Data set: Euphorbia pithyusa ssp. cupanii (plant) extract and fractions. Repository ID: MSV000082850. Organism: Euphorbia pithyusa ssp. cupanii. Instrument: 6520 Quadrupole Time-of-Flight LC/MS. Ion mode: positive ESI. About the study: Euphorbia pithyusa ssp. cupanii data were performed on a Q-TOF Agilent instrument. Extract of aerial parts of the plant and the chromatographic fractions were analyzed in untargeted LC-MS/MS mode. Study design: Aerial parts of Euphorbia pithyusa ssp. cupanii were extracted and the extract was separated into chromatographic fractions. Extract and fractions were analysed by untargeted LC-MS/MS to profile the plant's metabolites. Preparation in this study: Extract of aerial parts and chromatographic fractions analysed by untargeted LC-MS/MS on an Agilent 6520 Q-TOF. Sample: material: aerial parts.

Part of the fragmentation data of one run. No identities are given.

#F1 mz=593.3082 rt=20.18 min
mz 533.260 abund 999; mz 460.233 abund 439; mz 533.277 abund 265; mz 447.226 abund 206; mz 460.250 abund 154; mz 532.209 abund 142; mz 533.300 abund 141; mz 518.232 abund 119; mz 505.234 abund 114; mz 325.168 abund 83; mz 475.248 abund 81; mz 578.252 abund 77; mz 433.245 abund 77; mz 489.273 abund 75; mz 561.253 abund 66; mz 477.263 abund 60; mz 445.210 abund 60; mz 344.155 abund 58; mz 492.252 abund 56; mz 297.782 abund 55; mz 515.250 abund 51; mz 505.263 abund 47

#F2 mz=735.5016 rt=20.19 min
mz 447.266 abund 999; mz 501.315 abund 577; mz 423.258 abund 409; mz 575.388 abund 361; mz 265.126 abund 351; mz 195.082 abund 348; mz 515.328 abund 339; mz 99.093 abund 335; mz 503.437 abund 329; mz 445.280 abund 319; mz 461.279 abund 293; mz 573.412 abund 260; mz 207.116 abund 254; mz 487.298 abund 251; mz 225.096 abund 246; mz 571.353 abund 234; mz 183.117 abund 233; mz 447.307 abund 226; mz 519.278 abund 220; mz 195.118 abund 217; mz 153.069 abund 200; mz 158.004 abund 198

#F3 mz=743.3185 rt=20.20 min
mz 105.048 abund 999; mz 169.119 abund 356; mz 277.184 abund 326; mz 259.176 abund 291; mz 145.042 abund 289; mz 157.119 abund 273; mz 247.167 abund 233; mz 439.223 abund 211; mz 197.151 abund 201; mz 499.243 abund 197; mz 131.102 abund 176; mz 105.056 abund 176; mz 51.033 abund 167; mz 561.252 abund 154; mz 157.128 abund 153; mz 223.172 abund 138; mz 237.190 abund 136; mz 265.180 abund 125; mz 621.279 abund 121; mz 209.116 abund 112; mz 249.187 abund 110; mz 277.199 abund 96

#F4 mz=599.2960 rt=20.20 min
mz 105.047 abund 999; mz 173.115 abund 288; mz 249.184 abund 166; mz 77.049 abund 149; mz 135.096 abund 130; mz 179.109 abund 122; mz 235.171 abund 117; mz 165.086 abund 117; mz 185.112 abund 117; mz 193.123 abund 103; mz 219.135 abund 97; mz 173.129 abund 88; mz 223.164 abund 78; mz 197.151 abund 74; mz 185.121 abund 70; mz 209.150 abund 65; mz 165.098 abund 65; mz 239.129 abund 63; mz 135.109 abund 61; mz 205.117 abund 61; mz 105.068 abund 57; mz 99.058 abund 54

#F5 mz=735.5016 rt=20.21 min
mz 447.263 abund 999; mz 461.278 abund 584; mz 223.150 abund 436; mz 447.280 abund 428; mz 211.077 abund 388; mz 559.312 abund 372; mz 267.143 abund 360; mz 295.174 abund 350; mz 93.083 abund 345; mz 92.037 abund 341; mz 139.053 abund 337; mz 293.124 abund 313; mz 487.302 abund 277; mz 91.066 abund 271; mz 463.294 abund 271; mz 385.855 abund 257; mz 391.265 abund 256; mz 377.224 abund 232; mz 445.282 abund 228; mz 559.383 abund 212; mz 319.181 abund 202; mz 389.254 abund 195

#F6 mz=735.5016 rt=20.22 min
mz 263.134 abund 999; mz 447.242 abund 980; mz 445.266 abund 526; mz 459.238 abund 320; mz 475.270 abund 312; mz 447.260 abund 293; mz 139.046 abund 276; mz 613.375 abund 267; mz 463.291 abund 250; mz 571.331 abund 230; mz 253.115 abund 224; mz 319.233 abund 218; mz 157.112 abund 216; mz 317.220 abund 216; mz 138.037 abund 212; mz 461.254 abund 210; mz 263.148 abund 203; mz 335.156 abund 202; mz 211.070 abund 199; mz 377.202 abund 197; mz 501.290 abund 181; mz 278.156 abund 172

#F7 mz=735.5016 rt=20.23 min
mz 445.285 abund 999; mz 461.278 abund 998; mz 447.261 abund 794; mz 487.297 abund 662; mz 575.388 abund 553; mz 207.120 abund 548; mz 571.357 abund 542; mz 445.305 abund 527; mz 211.077 abund 501; mz 457.283 abund 443; mz 563.385 abund 437; mz 263.147 abund 431; mz 435.258 abund 392; mz 347.206 abund 363; mz 446.294 abund 326; mz 501.382 abund 316; mz 377.222 abund 309; mz 389.253 abund 303; mz 459.271 abund 303; mz 297.152 abund 292; mz 151.054 abund 290; mz 683.487 abund 286

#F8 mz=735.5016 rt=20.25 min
mz 447.245 abund 999; mz 153.062 abund 580; mz 445.260 abund 517; mz 501.291 abund 449; mz 221.127 abund 438; mz 487.273 abund 438; mz 575.358 abund 380; mz 336.163 abund 340; mz 683.460 abund 328; mz 219.073 abund 327; mz 387.221 abund 310; mz 423.239 abund 309; mz 463.277 abund 309; mz 79.024 abund 303; mz 647.385 abund 292; mz 571.327 abund 279; mz 139.044 abund 268; mz 263.135 abund 258; mz 461.260 abund 254; mz 573.348 abund 250; mz 417.234 abund 249; mz 363.224 abund 247

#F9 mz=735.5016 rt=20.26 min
mz 447.266 abund 999; mz 487.296 abund 481; mz 573.412 abund 308; mz 153.070 abund 284; mz 315.215 abund 273; mz 138.043 abund 240; mz 379.227 abund 233; mz 247.150 abund 216; mz 417.292 abund 207; mz 423.267 abund 199; mz 211.076 abund 197; mz 557.379 abund 194; mz 391.269 abund 194; mz 139.051 abund 191; mz 319.179 abund 188; mz 647.413 abund 185; mz 559.344 abund 182; mz 559.320 abund 180; mz 406.294 abund 179; mz 446.293 abund 173; mz 67.064 abund 173; mz 207.118 abund 172

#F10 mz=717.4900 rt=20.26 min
mz 671.446 abund 999; mz 83.097 abund 702; mz 301.165 abund 599; mz 475.294 abund 566; mz 447.263 abund 565; mz 391.268 abund 486; mz 301.204 abund 465; mz 318.240 abund 424; mz 279.177 abund 419; mz 671.469 abund 372; mz 460.303 abund 368; mz 683.485 abund 338; mz 499.296 abund 332; mz 303.172 abund 320; mz 319.245 abund 307; mz 217.141 abund 302; mz 137.113 abund 295; mz 557.422 abund 263; mz 139.052 abund 255; mz 317.225 abund 250; mz 643.406 abund 246; mz 471.298 abund 240

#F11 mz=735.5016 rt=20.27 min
mz 447.263 abund 999; mz 487.297 abund 554; mz 475.299 abund 400; mz 445.286 abund 332; mz 575.391 abund 316; mz 223.149 abund 302; mz 447.283 abund 291; mz 485.315 abund 290; mz 335.175 abund 288; mz 138.046 abund 274; mz 139.051 abund 255; mz 211.076 abund 249; mz 253.130 abund 245; mz 110.012 abund 234; mz 207.117 abund 231; mz 131.098 abund 228; mz 571.390 abund 224; mz 333.191 abund 218; mz 435.260 abund 217; mz 181.102 abund 214; mz 444.273 abund 214; mz 461.282 abund 211

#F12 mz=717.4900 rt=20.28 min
mz 541.304 abund 999; mz 515.326 abund 922; mz 391.265 abund 690; mz 499.292 abund 623; mz 359.205 abund 580; mz 499.332 abund 553; mz 424.262 abund 526; mz 215.063 abund 520; mz 285.195 abund 495; mz 145.079 abund 478; mz 277.167 abund 466; mz 683.491 abund 416; mz 195.117 abund 414; mz 391.278 abund 400; mz 404.280 abund 382; mz 671.465 abund 369; mz 317.229 abund 368; mz 209.139 abund 367; mz 499.346 abund 330; mz 351.205 abund 330; mz 223.151 abund 325; mz 671.446 abund 320

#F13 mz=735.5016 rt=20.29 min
mz 211.065 abund 999; mz 487.275 abund 898; mz 447.240 abund 696; mz 223.141 abund 639; mz 331.196 abund 604; mz 461.257 abund 599; mz 503.342 abund 533; mz 99.090 abund 425; mz 605.329 abund 421; mz 405.269 abund 420; mz 212.075 abund 409; mz 435.247 abund 385; mz 419.250 abund 380; mz 463.270 abund 378; mz 421.264 abund 375; mz 325.175 abund 362; mz 209.125 abund 349; mz 463.278 abund 345; mz 475.271 abund 318; mz 337.243 abund 318; mz 194.051 abund 315; mz 113.029 abund 301

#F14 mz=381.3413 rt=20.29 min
mz 107.094 abund 999; mz 93.078 abund 779; mz 95.095 abund 685; mz 121.109 abund 542; mz 133.109 abund 526; mz 119.092 abund 405; mz 131.094 abund 361; mz 155.093 abund 330; mz 185.143 abund 321; mz 109.111 abund 292; mz 97.074 abund 283; mz 135.125 abund 246; mz 191.187 abund 233; mz 225.171 abund 224; mz 69.078 abund 209; mz 107.104 abund 207; mz 149.104 abund 198; mz 105.078 abund 197; mz 162.144 abund 179; mz 177.135 abund 176; mz 173.146 abund 172; mz 147.127 abund 159

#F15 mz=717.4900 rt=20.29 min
mz 559.366 abund 999; mz 139.046 abund 829; mz 683.455 abund 808; mz 653.414 abund 755; mz 129.041 abund 742; mz 461.254 abund 654; mz 89.070 abund 624; mz 475.237 abund 620; mz 517.350 abund 618; mz 167.078 abund 564; mz 405.231 abund 563; mz 515.340 abund 556; mz 333.209 abund 554; mz 559.386 abund 537; mz 459.279 abund 519; mz 319.235 abund 517; mz 487.275 abund 516; mz 81.078 abund 509; mz 485.287 abund 500; mz 79.024 abund 495; mz 671.427 abund 475; mz 504.379 abund 467

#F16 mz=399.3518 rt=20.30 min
mz 107.094 abund 999; mz 187.158 abund 733; mz 79.062 abund 587; mz 159.128 abund 443; mz 81.077 abund 421; mz 95.094 abund 413; mz 147.126 abund 403; mz 175.156 abund 398; mz 161.140 abund 383; mz 145.107 abund 325; mz 77.048 abund 286; mz 93.077 abund 260; mz 142.089 abund 256; mz 135.125 abund 256; mz 119.094 abund 231; mz 131.095 abund 222; mz 139.122 abund 184; mz 147.135 abund 149; mz 121.107 abund 143; mz 77.055 abund 142; mz 105.078 abund 142; mz 335.296 abund 125

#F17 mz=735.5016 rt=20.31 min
mz 207.119 abund 999; mz 487.297 abund 969; mz 447.261 abund 957; mz 139.051 abund 832; mz 335.171 abund 714; mz 575.385 abund 713; mz 377.216 abund 699; mz 79.027 abund 697; mz 211.078 abund 653; mz 461.277 abund 574; mz 153.072 abund 536; mz 209.133 abund 510; mz 391.240 abund 456; mz 417.294 abund 442; mz 403.273 abund 423; mz 487.323 abund 404; mz 123.055 abund 403; mz 575.406 abund 365; mz 198.070 abund 363; mz 489.349 abund 332; mz 333.191 abund 331; mz 335.245 abund 330

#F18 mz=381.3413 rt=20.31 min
mz 95.099 abund 999; mz 119.099 abund 965; mz 215.199 abund 939; mz 131.100 abund 822; mz 105.083 abund 581; mz 201.181 abund 562; mz 145.116 abund 490; mz 107.098 abund 475; mz 187.165 abund 461; mz 173.149 abund 426; mz 171.132 abund 417; mz 83.061 abund 388; mz 55.064 abund 375; mz 133.116 abund 317; mz 172.142 abund 295; mz 119.119 abund 266; mz 55.069 abund 256; mz 149.156 abund 247; mz 79.065 abund 247; mz 149.149 abund 204; mz 137.144 abund 190; mz 95.109 abund 187

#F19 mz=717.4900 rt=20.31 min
mz 447.302 abund 999; mz 529.344 abund 973; mz 138.043 abund 956; mz 139.053 abund 707; mz 321.152 abund 676; mz 447.268 abund 652; mz 447.319 abund 640; mz 559.392 abund 620; mz 292.094 abund 613; mz 308.179 abund 602; mz 529.360 abund 585; mz 195.116 abund 567; mz 514.353 abund 561; mz 419.266 abund 548; mz 569.346 abund 487; mz 391.238 abund 475; mz 699.469 abund 413; mz 445.283 abund 412; mz 517.302 abund 411; mz 321.164 abund 391; mz 363.241 abund 386; mz 471.302 abund 380

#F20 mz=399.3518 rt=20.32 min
mz 91.068 abund 999; mz 119.102 abund 760; mz 57.081 abund 673; mz 121.119 abund 666; mz 59.059 abund 611; mz 105.082 abund 583; mz 147.132 abund 399; mz 145.116 abund 363; mz 189.183 abund 340; mz 95.099 abund 305; mz 255.232 abund 287; mz 147.142 abund 275; mz 79.067 abund 241; mz 121.133 abund 169; mz 175.164 abund 166; mz 255.243 abund 154; mz 149.149 abund 151; mz 105.095 abund 146; mz 229.211 abund 146; mz 133.116 abund 140; mz 91.091 abund 134; mz 59.073 abund 132

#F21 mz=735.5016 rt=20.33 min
mz 223.141 abund 999; mz 617.407 abund 915; mz 139.045 abund 905; mz 487.274 abund 888; mz 211.066 abund 851; mz 449.257 abund 823; mz 335.157 abund 781; mz 387.226 abund 668; mz 239.134 abund 661; mz 319.236 abund 644; mz 273.195 abund 590; mz 350.184 abund 536; mz 301.188 abund 534; mz 337.285 abund 504; mz 389.240 abund 503; mz 391.217 abund 488; mz 362.181 abund 480; mz 177.137 abund 475; mz 605.337 abund 468; mz 559.294 abund 457; mz 171.127 abund 449; mz 571.333 abund 445

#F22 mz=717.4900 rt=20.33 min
mz 211.068 abund 999; mz 223.138 abund 898; mz 557.347 abund 652; mz 359.187 abund 594; mz 195.072 abund 555; mz 582.396 abund 488; mz 461.258 abund 478; mz 210.058 abund 467; mz 257.198 abund 452; mz 253.115 abund 430; mz 347.189 abund 386; mz 317.217 abund 327; mz 366.243 abund 311; mz 671.419 abund 268; mz 257.214 abund 259; mz 615.366 abund 243; mz 335.227 abund 240; mz 545.310 abund 239; mz 335.162 abund 230; mz 405.240 abund 223; mz 391.247 abund 215; mz 653.410 abund 199

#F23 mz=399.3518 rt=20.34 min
mz 143.091 abund 999; mz 147.126 abund 866; mz 69.042 abund 638; mz 107.095 abund 605; mz 95.095 abund 470; mz 71.095 abund 420; mz 119.093 abund 282; mz 93.080 abund 276; mz 175.156 abund 252; mz 147.140 abund 239; mz 121.111 abund 221; mz 173.143 abund 184; mz 208.017 abund 176; mz 308.236 abund 166; mz 143.116 abund 160; mz 81.082 abund 153; mz 119.102 abund 149; mz 175.166 abund 144; mz 143.101 abund 129; mz 107.103 abund 114; mz 147.152 abund 114; mz 69.057 abund 112

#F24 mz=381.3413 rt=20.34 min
mz 121.110 abund 999; mz 107.094 abund 872; mz 81.078 abund 619; mz 159.128 abund 379; mz 121.120 abund 360; mz 135.126 abund 313; mz 144.102 abund 291; mz 79.063 abund 267; mz 117.078 abund 258; mz 213.174 abund 249; mz 81.086 abund 246; mz 91.063 abund 241; mz 107.102 abund 241; mz 105.077 abund 170; mz 107.114 abund 165; mz 79.069 abund 145; mz 295.948 abund 144; mz 195.126 abund 139; mz 131.097 abund 131; mz 121.131 abund 112; mz 93.080 abund 109; mz 294.243 abund 90

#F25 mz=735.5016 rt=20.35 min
mz 263.147 abund 999; mz 377.222 abund 657; mz 211.079 abund 589; mz 223.151 abund 562; mz 405.214 abund 448; mz 225.094 abund 435; mz 307.174 abund 396; mz 138.044 abund 388; mz 279.141 abund 365; mz 57.044 abund 355; mz 289.163 abund 355; mz 487.294 abund 347; mz 571.355 abund 331; mz 241.165 abund 311; mz 477.265 abund 307; mz 378.264 abund 304; mz 277.165 abund 300; mz 209.135 abund 283; mz 403.235 abund 281; mz 155.125 abund 274; mz 293.158 abund 267; mz 463.298 abund 252

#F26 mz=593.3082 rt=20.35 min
mz 593.308 abund 999; mz 533.286 abund 656; mz 491.269 abund 257; mz 431.214 abund 207; mz 460.257 abund 179; mz 561.279 abund 148; mz 431.225 abund 131; mz 462.267 abund 130; mz 475.271 abund 130; mz 461.259 abund 119; mz 506.299 abund 88; mz 460.282 abund 78; mz 447.250 abund 78; mz 445.266 abund 73; mz 433.273 abund 73; mz 561.303 abund 63; mz 277.181 abund 62; mz 533.320 abund 60; mz 519.271 abund 60; mz 564.266 abund 60; mz 459.246 abund 60; mz 534.429 abund 59

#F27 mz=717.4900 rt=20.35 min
mz 375.278 abund 999; mz 279.141 abund 995; mz 337.224 abund 836; mz 610.425 abund 815; mz 292.116 abund 769; mz 319.172 abund 766; mz 433.283 abund 740; mz 389.223 abund 733; mz 311.168 abund 696; mz 221.176 abund 600; mz 369.229 abund 599; mz 557.380 abund 579; mz 421.279 abund 564; mz 499.331 abund 559; mz 333.227 abund 552; mz 683.479 abund 542; mz 587.349 abund 538; mz 445.293 abund 499; mz 331.212 abund 490; mz 261.171 abund 489; mz 583.389 abund 477; mz 333.189 abund 469

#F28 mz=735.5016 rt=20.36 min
mz 575.393 abund 999; mz 435.268 abund 935; mz 263.148 abund 928; mz 207.122 abund 801; mz 571.350 abund 707; mz 335.172 abund 693; mz 279.181 abund 688; mz 171.122 abund 678; mz 153.067 abund 676; mz 247.154 abund 539; mz 423.263 abund 531; mz 317.232 abund 525; mz 139.057 abund 471; mz 571.362 abund 469; mz 263.162 abund 468; mz 405.290 abund 462; mz 223.152 abund 455; mz 409.280 abund 452; mz 206.145 abund 446; mz 487.293 abund 444; mz 211.078 abund 402; mz 559.326 abund 377

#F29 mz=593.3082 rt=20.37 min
mz 593.306 abund 999; mz 533.285 abund 622; mz 461.262 abund 137; mz 492.282 abund 137; mz 487.277 abund 122; mz 564.267 abund 114; mz 505.252 abund 89; mz 533.323 abund 87; mz 307.168 abund 86; mz 477.291 abund 86; mz 449.265 abund 81; mz 431.216 abund 79; mz 223.164 abund 78; mz 145.093 abund 76; mz 503.237 abund 72; mz 445.228 abund 64; mz 461.284 abund 62; mz 91.068 abund 57; mz 454.233 abund 56; mz 565.311 abund 49; mz 463.336 abund 46; mz 477.305 abund 46

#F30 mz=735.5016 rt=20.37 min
mz 571.353 abund 999; mz 447.264 abund 762; mz 487.297 abund 579; mz 337.258 abund 538; mz 135.132 abund 488; mz 333.190 abund 407; mz 107.100 abund 404; mz 503.333 abund 361; mz 503.300 abund 357; mz 189.144 abund 351; mz 375.201 abund 347; mz 593.394 abund 343; mz 599.421 abund 338; mz 129.074 abund 338; mz 337.273 abund 323; mz 667.482 abund 323; mz 475.296 abund 322; mz 223.148 abund 317; mz 139.051 abund 308; mz 335.172 abund 306; mz 247.153 abund 283; mz 331.208 abund 276

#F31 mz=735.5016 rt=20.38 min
mz 447.264 abund 999; mz 349.183 abund 901; mz 475.294 abund 899; mz 267.139 abund 821; mz 377.220 abund 652; mz 263.148 abund 648; mz 487.293 abund 644; mz 335.174 abund 612; mz 293.155 abund 563; mz 221.134 abund 543; mz 573.406 abund 443; mz 180.094 abund 442; mz 211.078 abund 436; mz 447.278 abund 425; mz 322.198 abund 388; mz 331.210 abund 376; mz 303.178 abund 359; mz 139.053 abund 349; mz 549.420 abund 346; mz 263.159 abund 331; mz 429.219 abund 323; mz 571.361 abund 322

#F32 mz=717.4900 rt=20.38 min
mz 557.377 abund 999; mz 319.177 abund 867; mz 187.093 abund 855; mz 513.320 abund 764; mz 79.029 abund 746; mz 559.389 abund 676; mz 317.235 abund 663; mz 83.061 abund 651; mz 138.044 abund 649; mz 417.287 abund 626; mz 683.478 abund 593; mz 335.166 abund 528; mz 571.382 abund 523; mz 613.399 abund 517; mz 434.293 abund 500; mz 447.257 abund 490; mz 445.288 abund 475; mz 611.383 abund 404; mz 293.272 abund 403; mz 319.198 abund 402; mz 277.238 abund 378; mz 590.546 abund 372

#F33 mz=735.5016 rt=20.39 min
mz 241.150 abund 999; mz 221.125 abund 972; mz 319.161 abund 898; mz 251.136 abund 873; mz 447.244 abund 872; mz 277.188 abund 867; mz 571.345 abund 752; mz 323.153 abund 752; mz 617.412 abund 734; mz 239.136 abund 734; mz 139.046 abund 689; mz 117.040 abund 581; mz 573.379 abund 570; mz 435.279 abund 560; mz 247.142 abund 551; mz 320.198 abund 538; mz 281.147 abund 525; mz 475.119 abund 514; mz 607.350 abund 511; mz 251.152 abund 485; mz 447.256 abund 480; mz 319.231 abund 474

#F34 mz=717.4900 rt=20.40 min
mz 110.043 abund 999; mz 139.043 abund 607; mz 223.066 abund 584; mz 125.107 abund 580; mz 371.285 abund 525; mz 587.320 abund 483; mz 363.182 abund 471; mz 571.412 abund 384; mz 518.322 abund 347; mz 162.108 abund 332; mz 373.244 abund 331; mz 161.070 abund 312; mz 485.293 abund 306; mz 165.061 abund 299; mz 515.343 abund 296; mz 205.128 abund 294; mz 317.219 abund 293; mz 275.213 abund 292; mz 349.202 abund 291; mz 461.239 abund 285; mz 110.062 abund 266; mz 371.305 abund 256

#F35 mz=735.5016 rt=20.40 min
mz 447.250 abund 999; mz 293.148 abund 768; mz 475.275 abund 761; mz 79.026 abund 740; mz 363.191 abund 737; mz 487.282 abund 635; mz 563.370 abund 628; mz 683.464 abund 624; mz 121.037 abund 623; mz 489.291 abund 617; mz 433.267 abund 616; mz 263.138 abund 596; mz 335.163 abund 537; mz 571.338 abund 533; mz 83.096 abund 528; mz 461.266 abund 506; mz 221.128 abund 503; mz 325.176 abund 476; mz 331.196 abund 465; mz 501.302 abund 431; mz 575.351 abund 414; mz 575.372 abund 408

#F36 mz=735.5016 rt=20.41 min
mz 447.248 abund 999; mz 263.137 abund 942; mz 487.277 abund 712; mz 463.280 abund 664; mz 461.263 abund 618; mz 155.044 abund 544; mz 235.140 abund 510; mz 281.144 abund 477; mz 375.259 abund 432; mz 204.132 abund 422; mz 357.214 abund 407; mz 137.107 abund 403; mz 335.193 abund 387; mz 571.334 abund 387; mz 423.244 abund 354; mz 405.235 abund 341; mz 475.285 abund 327; mz 301.154 abund 311; mz 347.156 abund 310; mz 573.383 abund 280; mz 263.152 abund 275; mz 547.304 abund 272

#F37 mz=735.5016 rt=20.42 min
mz 447.262 abund 999; mz 571.360 abund 412; mz 575.420 abund 362; mz 393.291 abund 346; mz 423.264 abund 323; mz 605.365 abund 316; mz 513.312 abund 303; mz 417.235 abund 288; mz 363.234 abund 275; mz 473.276 abund 269; mz 461.280 abund 264; mz 198.072 abund 250; mz 195.118 abund 226; mz 617.437 abund 226; mz 447.278 abund 223; mz 239.111 abund 200; mz 447.301 abund 181; mz 417.247 abund 178; mz 513.331 abund 177; mz 475.297 abund 176; mz 211.076 abund 168; mz 445.280 abund 160

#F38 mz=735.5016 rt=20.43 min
mz 447.261 abund 999; mz 487.295 abund 784; mz 461.277 abund 771; mz 335.172 abund 656; mz 575.420 abund 608; mz 447.301 abund 590; mz 335.244 abund 517; mz 85.093 abund 474; mz 347.205 abund 419; mz 389.256 abund 397; mz 351.165 abund 390; mz 177.143 abund 360; mz 335.189 abund 347; mz 519.283 abund 338; mz 447.322 abund 331; mz 387.244 abund 320; mz 305.251 abund 314; mz 591.418 abund 312; mz 489.277 abund 304; mz 490.277 abund 298; mz 223.114 abund 298; mz 69.080 abund 297

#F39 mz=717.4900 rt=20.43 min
mz 109.078 abund 999; mz 287.186 abund 979; mz 683.479 abund 894; mz 123.058 abund 752; mz 361.222 abund 537; mz 571.390 abund 521; mz 459.297 abund 488; mz 545.371 abund 464; mz 301.162 abund 457; mz 417.256 abund 454; mz 123.066 abund 451; mz 559.397 abund 417; mz 223.153 abund 417; mz 595.366 abund 408; mz 293.163 abund 395; mz 541.308 abund 390; mz 361.234 abund 378; mz 401.367 abund 370; mz 573.413 abund 360; mz 513.308 abund 357; mz 555.394 abund 329; mz 303.183 abund 328

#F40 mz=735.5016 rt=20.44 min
mz 447.267 abund 999; mz 487.301 abund 692; mz 207.122 abund 530; mz 461.279 abund 478; mz 263.148 abund 308; mz 191.124 abund 291; mz 587.382 abund 289; mz 617.441 abund 263; mz 211.075 abund 261; mz 322.199 abund 247; mz 599.426 abund 233; mz 447.286 abund 230; mz 181.062 abund 204; mz 79.028 abund 190; mz 95.062 abund 188; mz 121.116 abund 187; mz 248.158 abund 182; mz 247.150 abund 171; mz 329.194 abund 169; mz 303.183 abund 163; mz 607.372 abund 162; mz 349.186 abund 155

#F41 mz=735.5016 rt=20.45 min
mz 487.296 abund 999; mz 447.266 abund 565; mz 461.281 abund 509; mz 281.199 abund 474; mz 335.168 abund 406; mz 221.136 abund 391; mz 377.215 abund 386; mz 618.438 abund 386; mz 571.353 abund 373; mz 487.319 abund 363; mz 501.310 abund 328; mz 405.282 abund 327; mz 319.247 abund 324; mz 164.099 abund 313; mz 555.431 abund 300; mz 135.133 abund 283; mz 493.269 abund 276; mz 327.167 abund 270; mz 279.142 abund 261; mz 599.422 abund 251; mz 461.301 abund 235; mz 571.372 abund 231

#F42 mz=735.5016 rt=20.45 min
mz 447.261 abund 999; mz 335.171 abund 757; mz 487.294 abund 717; mz 461.275 abund 700; mz 263.144 abund 476; mz 563.391 abund 460; mz 447.295 abund 430; mz 431.266 abund 429; mz 57.045 abund 418; mz 277.163 abund 348; mz 445.286 abund 328; mz 241.165 abund 293; mz 193.066 abund 287; mz 329.197 abund 278; mz 488.301 abund 260; mz 195.119 abund 251; mz 487.273 abund 250; mz 318.240 abund 244; mz 387.245 abund 243; mz 335.192 abund 230; mz 263.160 abund 222; mz 475.298 abund 209

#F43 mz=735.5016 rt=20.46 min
mz 447.246 abund 999; mz 461.262 abund 826; mz 263.137 abund 738; mz 487.279 abund 477; mz 211.067 abund 425; mz 309.142 abund 330; mz 319.237 abund 307; mz 433.267 abund 283; mz 617.404 abund 283; mz 73.038 abund 275; mz 253.117 abund 268; mz 447.264 abund 252; mz 605.344 abund 239; mz 405.236 abund 237; mz 275.210 abund 229; mz 207.110 abund 227; mz 618.420 abund 211; mz 161.143 abund 210; mz 573.382 abund 194; mz 513.300 abund 192; mz 463.276 abund 191; mz 445.262 abund 188

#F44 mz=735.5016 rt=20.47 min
mz 487.297 abund 999; mz 571.359 abund 471; mz 487.319 abund 333; mz 139.127 abund 277; mz 277.165 abund 275; mz 365.257 abund 262; mz 447.263 abund 255; mz 221.138 abund 253; mz 211.079 abund 247; mz 81.043 abund 239; mz 239.186 abund 223; mz 207.120 abund 184; mz 461.278 abund 181; mz 235.153 abund 178; mz 435.261 abund 165; mz 377.221 abund 163; mz 445.287 abund 152; mz 135.055 abund 152; mz 141.030 abund 145; mz 617.434 abund 142; mz 183.117 abund 140; mz 529.326 abund 128

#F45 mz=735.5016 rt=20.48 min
mz 571.355 abund 999; mz 487.295 abund 946; mz 447.266 abund 766; mz 67.067 abund 674; mz 207.120 abund 554; mz 461.273 abund 477; mz 487.318 abund 416; mz 445.283 abund 403; mz 457.276 abund 375; mz 391.242 abund 350; mz 503.289 abund 343; mz 475.298 abund 337; mz 263.150 abund 335; mz 617.434 abund 330; mz 289.163 abund 328; mz 571.379 abund 320; mz 209.136 abund 300; mz 337.224 abund 294; mz 295.173 abund 273; mz 503.318 abund 267; mz 351.202 abund 245; mz 377.218 abund 241

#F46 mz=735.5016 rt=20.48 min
mz 487.273 abund 999; mz 571.336 abund 456; mz 461.256 abund 454; mz 447.244 abund 439; mz 263.138 abund 304; mz 563.363 abund 297; mz 121.112 abund 291; mz 295.161 abund 254; mz 533.273 abund 252; mz 233.125 abund 252; mz 531.307 abund 230; mz 445.255 abund 205; mz 475.282 abund 186; mz 617.409 abund 179; mz 307.163 abund 179; mz 417.279 abund 171; mz 335.196 abund 164; mz 111.125 abund 153; mz 303.167 abund 151; mz 501.293 abund 138; mz 392.231 abund 138; mz 461.277 abund 136

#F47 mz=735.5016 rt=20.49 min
mz 487.275 abund 999; mz 475.275 abund 625; mz 445.261 abund 612; mz 447.242 abund 592; mz 57.078 abund 518; mz 571.337 abund 490; mz 377.200 abund 487; mz 415.219 abund 453; mz 500.283 abund 452; mz 261.118 abund 448; mz 459.283 abund 424; mz 95.095 abund 422; mz 305.144 abund 383; mz 247.140 abund 379; mz 391.192 abund 366; mz 336.160 abund 338; mz 207.110 abund 320; mz 618.414 abund 296; mz 57.085 abund 288; mz 559.399 abund 281; mz 463.265 abund 279; mz 487.294 abund 268

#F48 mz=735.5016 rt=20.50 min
mz 447.243 abund 999; mz 207.108 abund 932; mz 571.330 abund 742; mz 296.162 abund 501; mz 459.279 abund 477; mz 599.400 abund 446; mz 474.264 abund 406; mz 117.041 abund 385; mz 361.173 abund 373; mz 71.093 abund 331; mz 349.172 abund 326; mz 617.408 abund 324; mz 423.247 abund 313; mz 463.281 abund 307; mz 577.375 abund 291; mz 487.272 abund 280; mz 261.195 abund 280; mz 80.033 abund 275; mz 309.145 abund 273; mz 317.262 abund 270; mz 449.265 abund 258; mz 335.161 abund 256

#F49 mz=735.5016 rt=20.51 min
mz 487.290 abund 999; mz 281.166 abund 414; mz 335.172 abund 367; mz 307.175 abund 364; mz 459.302 abund 335; mz 447.262 abund 331; mz 389.215 abund 291; mz 403.274 abund 276; mz 225.093 abund 270; mz 263.147 abund 254; mz 371.308 abund 254; mz 497.299 abund 234; mz 667.492 abund 227; mz 487.308 abund 212; mz 139.050 abund 204; mz 273.171 abund 193; mz 387.241 abund 191; mz 463.319 abund 189; mz 463.297 abund 186; mz 571.362 abund 185; mz 575.427 abund 180; mz 487.328 abund 168

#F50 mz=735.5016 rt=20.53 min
mz 571.353 abund 999; mz 219.987 abund 709; mz 559.314 abund 670; mz 349.186 abund 663; mz 183.157 abund 641; mz 225.091 abund 561; mz 319.172 abund 541; mz 513.313 abund 527; mz 343.116 abund 473; mz 212.085 abund 466; mz 375.204 abund 460; mz 543.398 abund 446; mz 279.141 abund 424; mz 335.243 abund 421; mz 545.376 abund 403; mz 245.139 abund 395; mz 391.273 abund 385; mz 559.357 abund 383; mz 97.114 abund 369; mz 445.258 abund 349; mz 487.298 abund 342; mz 433.270 abund 339

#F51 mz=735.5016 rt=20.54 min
mz 93.084 abund 999; mz 367.273 abund 763; mz 263.147 abund 710; mz 282.164 abund 692; mz 461.271 abund 639; mz 288.792 abund 638; mz 627.466 abund 622; mz 378.221 abund 612; mz 571.354 abund 594; mz 617.434 abund 556; mz 571.391 abund 532; mz 337.296 abund 519; mz 319.249 abund 501; mz 393.217 abund 500; mz 289.163 abund 458; mz 487.290 abund 450; mz 331.214 abund 435; mz 683.479 abund 425; mz 225.093 abund 407; mz 377.223 abund 405; mz 263.164 abund 377; mz 634.035 abund 377

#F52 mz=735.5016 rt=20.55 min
mz 447.263 abund 999; mz 473.315 abund 838; mz 487.307 abund 693; mz 407.273 abund 640; mz 297.155 abund 628; mz 364.203 abund 611; mz 493.308 abund 581; mz 223.151 abund 573; mz 571.363 abund 572; mz 331.216 abund 563; mz 349.189 abund 516; mz 447.280 abund 499; mz 319.177 abund 450; mz 335.172 abund 398; mz 647.441 abund 389; mz 501.317 abund 375; mz 559.383 abund 369; mz 297.164 abund 368; mz 379.202 abund 361; mz 281.159 abund 357; mz 393.284 abund 322; mz 361.225 abund 320

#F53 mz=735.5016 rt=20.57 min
mz 447.248 abund 999; mz 571.334 abund 991; mz 130.096 abund 802; mz 443.252 abund 431; mz 461.260 abund 422; mz 571.359 abund 396; mz 335.230 abund 395; mz 435.245 abund 364; mz 535.283 abund 351; mz 541.257 abund 335; mz 604.403 abund 334; mz 259.141 abund 313; mz 95.018 abund 287; mz 207.109 abund 286; mz 465.292 abund 282; mz 489.289 abund 272; mz 335.245 abund 261; mz 501.291 abund 258; mz 53.045 abund 214; mz 535.307 abund 211; mz 461.276 abund 210; mz 487.271 abund 209

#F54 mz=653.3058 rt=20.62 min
mz 105.048 abund 999; mz 457.226 abund 359; mz 168.111 abund 311; mz 121.080 abund 274; mz 335.194 abund 257; mz 105.085 abund 250; mz 235.167 abund 249; mz 183.132 abund 248; mz 265.185 abund 208; mz 211.169 abund 202; mz 531.264 abund 195; mz 259.165 abund 189; mz 143.102 abund 185; mz 267.199 abund 179; mz 173.113 abund 177; mz 220.137 abund 175; mz 179.105 abund 169; mz 121.089 abund 162; mz 134.083 abund 157; mz 147.096 abund 157; mz 168.122 abund 155; mz 95.100 abund 143

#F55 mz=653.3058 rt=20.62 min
mz 105.048 abund 999; mz 167.083 abund 280; mz 119.101 abund 280; mz 77.051 abund 245; mz 197.149 abund 232; mz 232.143 abund 227; mz 457.220 abund 223; mz 157.080 abund 217; mz 132.108 abund 191; mz 239.164 abund 169; mz 265.187 abund 167; mz 161.114 abund 165; mz 157.117 abund 151; mz 105.067 abund 150; mz 169.118 abund 147; mz 531.267 abund 142; mz 167.094 abund 140; mz 181.120 abund 130; mz 229.752 abund 128; mz 147.098 abund 119; mz 295.192 abund 104; mz 109.081 abund 103

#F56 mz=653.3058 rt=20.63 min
mz 105.043 abund 999; mz 531.245 abund 677; mz 236.124 abund 457; mz 457.209 abund 323; mz 182.121 abund 283; mz 181.111 abund 207; mz 257.161 abund 205; mz 221.144 abund 202; mz 211.167 abund 192; mz 249.177 abund 176; mz 513.240 abund 169; mz 181.076 abund 158; mz 157.113 abund 154; mz 105.063 abund 152; mz 105.051 abund 144; mz 457.232 abund 133; mz 221.154 abund 125; mz 319.233 abund 116; mz 199.119 abund 111; mz 197.145 abund 110; mz 243.182 abund 109; mz 181.120 abund 108

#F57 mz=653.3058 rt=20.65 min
mz 105.048 abund 999; mz 457.226 abund 386; mz 129.085 abund 278; mz 105.056 abund 237; mz 247.163 abund 220; mz 95.099 abund 209; mz 157.120 abund 209; mz 235.168 abund 197; mz 531.259 abund 185; mz 197.151 abund 180; mz 197.114 abund 164; mz 259.170 abund 138; mz 147.096 abund 133; mz 109.078 abund 125; mz 195.135 abund 124; mz 599.414 abund 123; mz 207.135 abund 110; mz 71.059 abund 106; mz 220.141 abund 106; mz 235.182 abund 91; mz 141.085 abund 89; mz 105.075 abund 87

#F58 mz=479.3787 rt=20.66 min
mz 217.132 abund 999; mz 188.020 abund 161; mz 217.160 abund 156; mz 188.031 abund 95; mz 170.904 abund 61; mz 170.915 abund 55; mz 188.046 abund 43; mz 464.837 abund 42; mz 217.211 abund 35

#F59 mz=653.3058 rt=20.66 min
mz 207.128 abund 999; mz 175.120 abund 608; mz 313.192 abund 562; mz 457.207 abund 553; mz 133.111 abund 517; mz 105.043 abund 496; mz 77.048 abund 423; mz 159.092 abund 384; mz 97.076 abund 324; mz 419.390 abund 319; mz 531.254 abund 282; mz 336.172 abund 282; mz 295.181 abund 247; mz 203.122 abund 247; mz 526.304 abund 226; mz 207.148 abund 225; mz 303.065 abund 223; mz 318.985 abund 204; mz 457.228 abund 181; mz 143.095 abund 175; mz 357.248 abund 160; mz 295.190 abund 158

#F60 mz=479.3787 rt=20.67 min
mz 81.077 abund 999; mz 197.105 abund 146; mz 471.207 abund 140; mz 81.095 abund 140; mz 197.116 abund 108; mz 64.084 abund 66; mz 81.102 abund 52

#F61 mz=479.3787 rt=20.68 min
mz 106.083 abund 999; mz 131.022 abund 829; mz 381.758 abund 406; mz 381.772 abund 225; mz 183.822 abund 195; mz 131.046 abund 138; mz 413.950 abund 136; mz 106.114 abund 122; mz 106.127 abund 79; mz 381.788 abund 76; mz 255.023 abund 54; mz 380.946 abund 52; mz 131.064 abund 48; mz 131.055 abund 48; mz 413.967 abund 47; mz 106.137 abund 47; mz 106.144 abund 42; mz 131.091 abund 35

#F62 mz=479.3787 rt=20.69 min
mz 55.063 abund 999; mz 121.111 abund 673; mz 55.068 abund 496; mz 397.954 abund 151; mz 121.131 abund 135; mz 474.959 abund 135; mz 415.164 abund 102; mz 350.172 abund 91; mz 397.970 abund 80; mz 55.086 abund 76; mz 121.144 abund 52; mz 121.152 abund 49; mz 350.185 abund 42; mz 415.193 abund 26

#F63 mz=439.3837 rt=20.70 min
mz 105.080 abund 999; mz 107.096 abund 756; mz 81.081 abund 750; mz 121.112 abund 667; mz 201.174 abund 625; mz 171.130 abund 541; mz 83.095 abund 453; mz 175.160 abund 444; mz 135.090 abund 382; mz 147.130 abund 369; mz 187.161 abund 353; mz 119.095 abund 341; mz 225.177 abund 310; mz 69.042 abund 297; mz 160.137 abund 291; mz 73.074 abund 281; mz 157.926 abund 264; mz 69.079 abund 257; mz 111.090 abund 250; mz 149.135 abund 247; mz 111.055 abund 247; mz 163.161 abund 240
